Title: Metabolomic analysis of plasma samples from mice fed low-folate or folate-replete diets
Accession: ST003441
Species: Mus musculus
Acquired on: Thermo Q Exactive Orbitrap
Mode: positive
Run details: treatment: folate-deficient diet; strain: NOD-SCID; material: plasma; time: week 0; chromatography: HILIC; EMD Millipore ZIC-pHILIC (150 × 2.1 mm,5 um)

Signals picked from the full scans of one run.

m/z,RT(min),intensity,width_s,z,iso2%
207.124,9.97,1.7e5,22,-,-
652.255,9.99,4.8e5,9,-,-
787.811,9.99,3.1e5,9,-,-
715.711,10.01,6.0e5,19,-,-
714.375,10.01,5.4e5,27,-,-
239.099,10.01,3.1e5,11,-,-
787.661,10.01,3.0e5,16,-,-
782.012,10.01,2.8e5,7,-,-
835.603,10.01,2.5e5,8,-,-
433.330,10.01,2.5e5,504,-,-
781.861,10.03,5.5e5,11,-,-
750.296,10.03,5.1e5,15,-,-
285.119,10.03,4.7e5,13,-,-
199.119,10.03,3.7e5,12,-,-
789.413,10.03,2.6e5,9,-,-
751.647,10.03,2.3e5,7,-,-
212.014,10.03,1.8e5,18,-,-
714.327,10.05,3.8e5,13,-,-
357.122,10.05,3.5e5,15,-,-
750.441,10.05,3.1e5,24,-,-
781.963,10.05,2.6e5,15,-,-
213.134,10.05,2.4e5,15,-,-
626.413,10.07,4.2e5,8,-,-
263.160,10.07,3.6e5,27,-,-
625.330,10.07,3.1e5,9,-,-
750.042,10.07,2.0e5,9,-,-
148.080,10.07,2.0e5,20,-,-
184.058,10.07,1.9e5,5,-,-
683.314,10.09,6.4e5,7,-,-
683.405,10.09,5.3e5,8,-,-
92.046,10.09,4.6e5,9,-,-
134.045,10.09,4.4e5,9,-,-
744.582,10.09,4.3e5,6,-,-
271.103,10.09,3.9e5,12,-,-
183.019,10.09,3.7e5,9,-,-
873.428,10.09,3.0e5,8,-,-
715.900,10.09,2.9e5,15,-,-
750.196,10.09,2.6e5,11,-,-
121.045,10.09,2.4e5,7,-,-
74.096,10.11,8.4e5,13,-,-
679.967,10.11,3.3e5,7,-,-
683.361,10.13,3.5e5,7,-,-
826.268,10.13,1.7e5,14,-,-
88.039,10.13,1.6e5,9,-,-
823.014,10.15,3.1e5,9,-,-
653.780,10.15,2.1e5,8,-,-
216.985,10.15,1.9e5,8,-,-
164.085,10.15,1.7e5,42,-,-
170.045,10.15,1.5e5,7,-,-
968.695,10.15,1.1e5,6,-,-
173.021,10.17,5.1e5,12,-,-
744.391,10.17,3.0e5,7,-,-
790.996,10.17,1.3e5,9,-,-
365.105,10.19,7.0e5,25,-,-
195.003,10.19,3.9e5,11,-,-
98.984,10.19,3.4e5,11,-,-
651.761,10.19,1.6e5,7,-,-
653.519,10.21,6.1e5,6,-,-
744.489,10.21,4.3e5,11,-,-
270.100,10.21,2.3e5,9,-,-
131.118,10.21,1.4e5,9,-,-
744.678,10.23,5.7e5,8,-,-
744.631,10.23,3.8e5,31,-,-
178.071,10.23,3.0e5,12,-,-
652.212,10.23,3.0e5,18,-,-
237.911,10.23,2.5e5,95,-,-
744.917,10.23,2.0e5,12,-,-
82.014,10.23,1.8e5,46,-,-
750.486,10.23,1.7e5,7,-,-
715.755,10.25,5.6e5,11,-,-
652.386,10.25,4.9e5,12,-,-
751.595,10.25,3.5e5,20,-,-
873.325,10.25,1.6e5,7,-,-
273.119,10.25,1.6e5,7,-,-
157.074,10.25,1.3e5,11,-,-
652.344,10.27,5.1e5,13,-,-
680.053,10.27,3.2e5,8,-,-
439.141,10.27,2.4e5,9,-,-
101.060,10.27,2.3e5,597,-,-
212.177,10.27,2.1e5,26,-,-
445.164,10.27,1.6e5,33,-,-
233.915,10.28,1.1e6,122,-,-
716.329,10.28,3.9e5,7,-,-
822.960,10.28,3.6e5,15,-,-
104.080,10.28,2.4e5,5,-,-
710.829,10.28,2.3e5,13,-,-
749.993,10.28,2.1e5,7,-,-
120.066,10.28,2.0e5,114,-,-
320.082,10.28,1.9e5,8,-,-
101.071,10.28,1.3e5,13,-,-
744.773,10.30,4.3e5,17,-,-
314.074,10.30,3.6e5,9,-,-
683.401,10.30,3.4e5,9,-,-
128.953,10.30,3.2e5,36,-,-
682.085,10.30,2.3e5,9,-,-
683.041,10.30,2.3e5,17,-,-
90.091,10.32,7.0e5,18,-,-
653.693,10.32,3.6e5,42,-,-
791.046,10.32,3.5e5,11,-,-
751.244,10.32,3.0e5,7,-,-
